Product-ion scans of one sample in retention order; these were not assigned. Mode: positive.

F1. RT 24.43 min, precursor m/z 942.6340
strong (>30%): 507.342 927.597 323.731 277.219 343.124 475.278 330.089 464.273 400.174 460.186 600.287 590.290 511.286 511.372 564.195 915.084 427.243 314.090

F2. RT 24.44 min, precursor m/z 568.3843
strong (>30%): 273.212 291.227 292.234 552.478 495.244 353.219 107.083 566.336 91.052 100.066 547.331 309.185 289.216 326.062 270.023 274.166 565.349 122.062

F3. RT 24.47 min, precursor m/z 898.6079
strong (>30%): 343.133 133.078 884.548 542.171 403.072 385.156 603.355 473.422 612.217 576.556 654.391 509.208 581.603 585.858 445.070 618.132 883.595 433.320

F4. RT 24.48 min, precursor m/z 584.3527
strong (>30%): 105.067 463.266 582.485 359.212
medium (5-30%): 464.270 567.331 584.350 568.318 133.078 121.066 469.405 373.215 551.489 360.213 269.167 447.238 103.056 270.156

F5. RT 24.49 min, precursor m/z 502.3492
strong (>30%): 291.226 121.059 359.200 91.054 105.067 500.388
medium (5-30%): 335.259 289.227 469.377 133.080 343.127 94.075 389.198 109.084 103.047 449.297 466.201 287.202

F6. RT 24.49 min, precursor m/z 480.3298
strong (>30%): 343.127 432.148 105.072 268.145 478.271 121.061 100.074 287.255 425.324 92.051 293.200 427.348 476.286 107.078 110.049 357.183 413.123 307.114

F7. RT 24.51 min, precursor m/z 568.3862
strong (>30%): 291.228 133.085 121.066 105.066 335.250
medium (5-30%): 292.227 317.249 446.263 566.319 270.021 298.161 109.098 265.173 323.186 91.049 333.245 351.205 309.184

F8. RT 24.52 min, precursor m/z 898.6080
strong (>30%): 404.199 507.802 429.815 581.332 602.434 883.579 722.457 882.621 316.104 337.181 707.229 247.255 614.348 95.078 450.274 591.169 630.370 409.216

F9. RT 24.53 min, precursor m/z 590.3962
strong (>30%): 311.258 291.228 588.396 293.208 572.387 571.388 335.249
medium (5-30%): 121.061 573.416 590.403 359.199 309.188 321.224 289.207 318.202 343.124 312.256 273.224

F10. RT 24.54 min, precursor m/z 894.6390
strong (>30%): 881.564 291.218 880.548 343.231 121.088 850.600 123.097 309.164 247.118 341.150 661.455 116.073 440.136 882.560 289.150 456.900 508.267 539.282

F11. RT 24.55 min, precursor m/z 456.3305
strong (>30%): 315.180 133.085 454.303 283.142 121.067 424.235 437.307 419.244 283.281 386.262 265.162 438.330 439.293 291.229 309.199 427.338 441.309 362.212

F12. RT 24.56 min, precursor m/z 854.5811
strong (>30%): 854.571 838.542 839.553
medium (5-30%): 757.001 317.219 829.864 534.470 537.789 112.083 117.088 438.317 276.043 406.185 133.072 450.282 247.195 837.569 324.146

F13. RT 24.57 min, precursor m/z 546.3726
strong (>30%): 291.228 527.353 133.088 121.062 292.229 309.190
medium (5-30%): 335.260 528.353 397.257 544.390 371.214 403.227 529.342 353.212 441.266 273.212 103.040 117.083

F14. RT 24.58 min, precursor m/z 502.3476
strong (>30%): 500.391
medium (5-30%): 482.383 483.378 291.238

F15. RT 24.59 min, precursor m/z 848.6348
strong (>30%): 833.584 848.641 832.592
medium (5-30%): 834.590 291.209 466.330 371.100 349.256 133.085 523.370 117.084 473.246 441.262 684.818 426.293 553.257 355.077 484.343

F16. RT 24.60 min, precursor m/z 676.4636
strong (>30%): 676.458 659.437
medium (5-30%): 660.433 359.096 535.316 289.219 333.240
weak (<5%): 121.059 662.437 133.089 674.477 119.049 361.087 661.436 290.211 291.215 377.263 321.147

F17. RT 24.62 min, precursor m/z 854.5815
strong (>30%): 854.581 558.354 838.552
medium (5-30%): 839.561 133.081 559.334 499.277 121.064 292.232 291.228 410.148 104.100 105.063 319.126 501.517 500.365 134.091 261.146

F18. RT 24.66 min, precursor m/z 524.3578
strong (>30%): 291.229 121.062
medium (5-30%): 133.082 292.236 335.256 309.188 353.208 317.240 429.237 503.303 397.243 522.363 131.072 105.073 103.054 323.183 104.062 283.172

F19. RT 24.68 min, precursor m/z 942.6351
strong (>30%): 927.611 795.557 361.097 292.266 310.142 926.599 314.111 165.103 439.372 664.133 113.060 370.109 277.161 449.132 291.234 441.158 666.300 859.927

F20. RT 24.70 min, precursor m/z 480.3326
strong (>30%): 341.299 291.231
medium (5-30%): 133.084 421.273 342.310 343.124 292.234 121.063 335.260 107.083 119.078 309.193 459.281 464.294 105.068 283.183 327.212 317.250

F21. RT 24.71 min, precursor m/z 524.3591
strong (>30%): 291.228 121.063 133.084
medium (5-30%): 292.230 335.260 105.068 103.050 353.215 273.217 119.084 317.240 91.050 309.188 503.300 397.248 131.075 265.159 289.245

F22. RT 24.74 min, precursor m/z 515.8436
strong (>30%): 291.228 473.258 91.050 103.052 107.045 335.248 119.073 271.150 105.054 333.258
medium (5-30%): 121.061 429.247 281.166 306.184 513.292 327.185 351.276 109.021

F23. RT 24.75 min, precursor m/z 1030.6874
strong (>30%): 1030.682
medium (5-30%): 291.223 133.084
weak (<5%): 131.065 121.063 1013.644 292.222 289.244 89.056 248.194 273.216 147.077 663.249 548.301 175.100 733.374 119.077 1014.663

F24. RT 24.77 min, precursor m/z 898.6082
strong (>30%): 883.594 884.576 134.081 556.387 603.307 292.228 882.564 290.084 330.252 163.117 850.357 806.517 661.444 294.305 643.313 709.438 285.824 318.249

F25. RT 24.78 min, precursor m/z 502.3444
strong (>30%): 291.229 121.062 133.083
medium (5-30%): 292.229 335.253 103.053 105.068 91.049 461.260 119.075 131.073 273.221 353.216 459.283 122.063 299.181 309.179 283.170

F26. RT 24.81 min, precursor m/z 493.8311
strong (>30%): 353.304 130.042 291.228 121.059 354.308
medium (5-30%): 133.093 113.013 105.061 89.051 415.273 103.054 345.187 384.156 119.121 315.168 326.269 273.224 292.228

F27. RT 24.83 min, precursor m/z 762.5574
strong (>30%): 762.549 749.498
medium (5-30%): 745.519 746.523 750.495 287.258 133.087 755.728
weak (<5%): 309.193 291.236 91.046 749.757 323.182 760.524 335.242 748.510 298.168 759.531

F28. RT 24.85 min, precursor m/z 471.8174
strong (>30%): 107.080 433.271 469.315 455.327 301.216 291.236 295.167 437.246 315.172 303.123
medium (5-30%): 396.231 308.197 119.079 431.267 159.093 363.055 121.054 277.166

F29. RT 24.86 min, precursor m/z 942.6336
strong (>30%): 927.603 292.234 926.605 291.228 293.232 343.128 928.602
medium (5-30%): 133.083 273.224 122.070 247.194 121.075 769.135 821.708 163.081 248.213 107.071 132.078

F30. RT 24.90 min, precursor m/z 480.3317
strong (>30%): 121.062 291.230 133.084
medium (5-30%): 103.051 91.049 309.192 105.069 292.233 93.064 117.066 119.077 131.072 177.113 335.256 122.067 341.301 371.229 459.288

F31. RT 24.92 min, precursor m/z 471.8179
strong (>30%): 121.062 291.227
medium (5-30%): 433.251 301.138 376.033 119.084 107.076 116.054 133.093 126.104 317.239 416.147 295.133 105.042 165.141 94.067 135.072 267.175

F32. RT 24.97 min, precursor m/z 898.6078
strong (>30%): 883.587 882.576 292.230 291.226 133.083
medium (5-30%): 121.062 884.572 293.234 273.211 309.184 898.597 129.066 881.599 343.123 147.072 123.132 344.120 136.116

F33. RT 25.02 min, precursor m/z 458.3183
strong (>30%): 291.229 121.063 133.084 315.179
medium (5-30%): 292.234 91.051 103.051 119.079 107.080 335.255 353.213 385.223 439.302 407.199 441.268 283.175 273.215 265.157

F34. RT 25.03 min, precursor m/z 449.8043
strong (>30%): 291.224 91.050 103.045 121.068 357.268 432.322 104.056 339.265 292.232
medium (5-30%): 95.085 263.215 433.264 382.121 406.163 387.261 336.268 354.196 397.289

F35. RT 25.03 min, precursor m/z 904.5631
strong (>30%): 771.480
medium (5-30%): 890.582 772.493 262.034 423.186 587.294 306.137 425.236 743.467 469.154 751.652 594.173 788.661 523.291 553.342 424.228 569.336 585.318

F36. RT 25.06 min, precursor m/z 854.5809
strong (>30%): 854.580 838.557
medium (5-30%): 839.551 291.228 133.083 121.060 837.550 840.548 292.233 335.257 117.081 122.069
weak (<5%): 105.065 149.094 134.085 397.238 336.253 107.077

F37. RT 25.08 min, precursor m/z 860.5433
strong (>30%): 860.531
medium (5-30%): 727.449 845.587 711.424 857.413 759.719 375.185 112.054 265.076 353.261 546.283 797.755 105.061 351.230 846.348 255.002 658.622 822.441

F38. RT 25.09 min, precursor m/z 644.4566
strong (>30%): 644.454
medium (5-30%): 627.435 103.036 628.445 473.254 287.262 474.252 117.097 343.139
weak (<5%): 641.429 631.398 367.214 323.178 642.408 301.145 629.422 344.138 641.544

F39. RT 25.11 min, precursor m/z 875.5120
strong (>30%): 133.083 400.270 634.326 425.313 673.378 742.491 692.520 731.460 559.286 135.085 467.290 427.303 664.297 794.258 391.147 516.296 285.996 443.129

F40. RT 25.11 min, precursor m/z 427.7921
strong (>30%): 311.255 324.324 312.255 103.048
medium (5-30%): 121.061 133.091 393.278 411.317 209.156 273.209 291.229 296.160 91.045 425.395 93.065 391.265 116.059 410.394

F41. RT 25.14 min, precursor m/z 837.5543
strong (>30%): 837.548 398.248 542.159 397.243 291.234 336.265 441.275 265.163 310.200
medium (5-30%): 335.328 380.274 463.759 133.082 292.054 341.270 454.357 573.276 293.237

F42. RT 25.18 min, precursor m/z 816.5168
strong (>30%): 816.511
weak (<5%): 729.423 730.404 786.504 661.882 464.245 683.425 395.217 657.169 618.449 767.398 329.215 426.255 775.623 367.117 455.335 551.456 371.262

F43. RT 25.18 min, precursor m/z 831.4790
strong (>30%): 831.479
medium (5-30%): 816.531
weak (<5%): 637.374 313.185 472.463 134.119 432.109 752.558 424.221 277.178 798.566 143.112 435.305 666.891 401.241 749.496 297.162 517.269

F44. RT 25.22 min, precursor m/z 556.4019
strong (>30%): 103.039 556.400 539.383 385.208 339.201 540.388
medium (5-30%): 287.251 341.194 117.094 267.165 133.082 437.345 371.236 554.458 352.227 283.180 521.340 349.291

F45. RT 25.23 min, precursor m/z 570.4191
strong (>30%): 553.388 570.417 554.380
medium (5-30%): 485.348 359.272 301.127 556.371 368.187 291.230 447.255 568.353 95.080 103.041 228.197 557.369 377.147 335.277 279.180

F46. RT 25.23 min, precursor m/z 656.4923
strong (>30%): 656.488
medium (5-30%): 639.461 343.127 321.148 115.076 640.473 157.119 331.244
weak (<5%): 359.099 653.382 344.126 289.188 641.450 291.216 367.286 362.161 131.083 654.374

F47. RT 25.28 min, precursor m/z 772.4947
strong (>30%): 772.486
weak (<5%): 686.382 685.376 507.271 332.171 508.269 687.382 271.151 526.288 768.063 770.770 552.304 463.235 768.371 343.129 770.881

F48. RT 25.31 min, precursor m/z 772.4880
strong (>30%): 772.486
weak (<5%): 686.373 685.364 687.378 523.270 419.221 101.056 507.260 770.610

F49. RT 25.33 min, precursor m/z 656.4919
strong (>30%): 656.486
medium (5-30%): 639.457 331.254 343.130 99.074 97.058 640.471 291.221 157.121 117.093
weak (<5%): 309.220 389.289 367.259 115.080 407.305 447.328 349.253 133.083

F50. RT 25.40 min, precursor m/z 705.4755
strong (>30%): 705.476 291.228 335.253 579.330
medium (5-30%): 133.086 317.250 292.231 565.520 273.216 309.190 121.066 397.236 336.259 353.214 289.232 297.166 343.212 566.516

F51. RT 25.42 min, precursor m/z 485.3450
strong (>30%): 291.229 315.163 91.045 342.322 271.170 443.043 101.055 292.242 434.307 447.094 398.300 412.343 455.244 483.345 273.213 404.305 107.067 360.290

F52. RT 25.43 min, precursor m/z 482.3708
strong (>30%): 341.298
medium (5-30%): 283.180 465.332 342.309 291.226 117.067 95.085 311.246 359.189 103.047 421.281 133.088 436.117 315.245 480.303 241.134 429.309 107.062

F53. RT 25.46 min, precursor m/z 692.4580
strong (>30%): 692.461
medium (5-30%): 103.033 675.414 676.429 291.231 690.468
weak (<5%): 121.066 335.249 674.456 133.078 367.193 549.286 393.262 273.220 673.447 104.035 311.126 423.299

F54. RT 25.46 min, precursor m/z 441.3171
strong (>30%): 315.179 424.314
medium (5-30%): 439.254 407.408 103.046 425.294 303.179 107.087 430.011 363.229 94.067 121.066 111.040 317.238 423.305 133.085 289.186 304.003

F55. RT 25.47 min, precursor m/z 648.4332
strong (>30%): 648.429
medium (5-30%): 631.401 103.040 291.231 505.261 632.394 335.256
weak (<5%): 646.454 297.158 506.273 585.399 280.145 105.072 131.085 367.218 321.147 430.377 373.230

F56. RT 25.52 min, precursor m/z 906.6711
strong (>30%): 772.485
medium (5-30%): 891.671 771.669 482.316 341.154 474.262 772.726 510.286 662.499 505.285 684.390 773.488 473.141 285.240 451.279 453.235 771.492 311.121

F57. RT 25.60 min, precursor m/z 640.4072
strong (>30%): 640.407
medium (5-30%): 553.296 637.455 620.432 554.297
weak (<5%): 638.455 287.142 111.039 621.427 375.192 391.187 513.267 555.296 293.234 567.313 494.294

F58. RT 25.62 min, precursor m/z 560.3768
strong (>30%): 417.212 103.036 560.373 543.348 291.233
medium (5-30%): 418.224 285.168 423.297 544.359 315.174 121.069 371.191 286.166 335.261 165.085 292.233 349.243 424.313

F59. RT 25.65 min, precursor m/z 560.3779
strong (>30%): 417.206 103.035 560.373 543.340 291.233
medium (5-30%): 423.314 105.066 285.174 335.266 418.214 353.194 286.171 121.065 544.357 292.237 371.206 315.192 119.086

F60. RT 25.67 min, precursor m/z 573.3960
strong (>30%): 291.229
medium (5-30%): 292.237 359.200 447.257 133.083 335.266 448.251 105.063 91.053 404.248 571.340 529.358 121.069 336.259 485.342
weak (<5%): 557.390 289.207 271.148

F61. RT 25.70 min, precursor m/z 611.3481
strong (>30%): 611.350
weak (<5%): 609.355

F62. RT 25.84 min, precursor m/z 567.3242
strong (>30%): 567.325
weak (<5%): 565.312 270.032

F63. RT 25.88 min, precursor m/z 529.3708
strong (>30%): 291.230 403.234
medium (5-30%): 133.082 335.254 292.234 529.364 121.069 273.215 103.049 91.051 404.231 315.184 359.207 119.084 485.332 486.322 405.227 289.252

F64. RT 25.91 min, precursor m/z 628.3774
strong (>30%): 574.345 355.317
medium (5-30%): 628.381 575.346 556.337 356.323 122.056 496.338 576.349 592.353 611.304
weak (<5%): 557.334 109.107

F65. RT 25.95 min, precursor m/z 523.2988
strong (>30%): 523.299
weak (<5%): 521.292

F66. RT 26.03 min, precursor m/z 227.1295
strong (>30%): 91.046 103.048 118.965 121.078
medium (5-30%): 100.068

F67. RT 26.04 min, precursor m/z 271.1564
strong (>30%): 121.063 115.047 122.074 104.061 119.059 152.021 91.046
medium (5-30%): 103.045

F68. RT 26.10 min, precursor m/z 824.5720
strong (>30%): 824.562
medium (5-30%): 808.534 305.239 809.552 121.065 807.552 261.223 306.258
weak (<5%): 107.084 412.283 164.070 135.075 439.224 97.985 270.061 133.092 618.384 816.933

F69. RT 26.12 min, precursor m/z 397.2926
strong (>30%): 271.155 121.062 272.156
medium (5-30%): 107.083 133.076 291.222 103.052 93.070 247.213 99.036 105.067 149.095 119.049 89.060 395.314 118.075 292.220 150.064

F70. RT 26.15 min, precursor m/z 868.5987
strong (>30%): 852.558 261.218 551.360 305.240 853.595 520.184 306.240 262.213 499.348 101.054 134.085 586.456 312.206 425.122 133.084 326.074 419.269 477.232

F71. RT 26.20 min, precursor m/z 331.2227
strong (>30%): 331.224
weak (<5%): 312.300 107.069 297.179 106.066 120.080 123.112 207.803 314.296 262.228 316.088 329.364 311.225 103.062 326.711 310.884

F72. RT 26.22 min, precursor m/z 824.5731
strong (>30%): 824.567
medium (5-30%): 808.540 807.543 261.216 809.557 305.243
weak (<5%): 485.281 133.086 307.260 121.067 262.229 375.239 810.536 122.064 692.425 105.068 306.244 668.368

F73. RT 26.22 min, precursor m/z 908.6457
strong (>30%): 609.394 274.098 895.587 343.124 329.000 147.126 485.317 500.453 398.254 305.132 95.041 91.051 375.269 603.328 261.199 381.274 612.693 412.267

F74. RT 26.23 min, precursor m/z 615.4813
strong (>30%): 615.486
medium (5-30%): 105.068 613.364
weak (<5%): 147.088 597.453 429.224 612.364 331.216 107.084 612.513 95.072 613.537 343.131 119.084 109.112 117.086 327.193 333.219

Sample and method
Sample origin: Bacteria (unidentified marine isolate)
Instrument: micrOTOF-Q II
Run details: extract: ethyl acetate; medium: A1 liquid medium; material: bacterial culture extract; method: C18 reverse phase, ESI positive, micrOTOF-Q II; insecticidal activity class: C
Title: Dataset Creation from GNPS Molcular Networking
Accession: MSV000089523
